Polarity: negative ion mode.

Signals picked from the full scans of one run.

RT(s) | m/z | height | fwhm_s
992 | 1168.849 | 2.5e1 | 5
992 | 1034.766 | 2.4e1 | 5
992 | 821.618 | 1.2e1 | 4
992 | 615.477 | 3.4e1 | 4
992 | 184.869 | 3.0e1 | 4
992 | 263.175 | 1.9e1 | 4
992 | 640.432 | 1.9e1 | 4
992 | 216.856 | 1.9e1 | 3
992 | 1052.820 | 1.4e1 | 4
993 | 831.636 | 5.6e1 | 18
993 | 887.676 | 4.2e1 | 4
993 | 1077.810 | 3.0e1 | 6
993 | 798.592 | 7.2e1 | 5
993 | 523.351 | 5.5e1 | 5
993 | 741.349 | 4.1e1 | 4
993 | 118.934 | 1.8e1 | 10
994 | 740.356 | 6.3e1 | 8
994 | 1049.784 | 4.2e1 | 4
994 | 485.290 | 4.1e1 | 17
994 | 756.358 | 2.1e1 | 5
994 | 1131.840 | 4.3e1 | 5
994 | 763.582 | 3.9e1 | 6
994 | 642.447 | 2.3e1 | 3
995 | 1063.804 | 4.4e1 | 3
995 | 930.698 | 3.1e1 | 4
995 | 597.412 | 2.2e1 | 5
995 | 1153.818 | 2.1e1 | 3
995 | 951.781 | 5.7e1 | 4
995 | 551.260 | 4.5e1 | 3
995 | 657.427 | 2.9e1 | 7
995 | 833.656 | 2.7e1 | 6
995 | 1169.820 | 2.3e1 | 4
995 | 705.501 | 2.0e1 | 4
995 | 1154.864 | 1.4e1 | 2
996 | 846.622 | 7.9e1 | 9
996 | 437.342 | 6.3e1 | 5
996 | 981.787 | 4.1e1 | 10
996 | 741.356 | 3.4e1 | 3
996 | 873.668 | 3.1e1 | 4
996 | 789.511 | 2.8e1 | 6
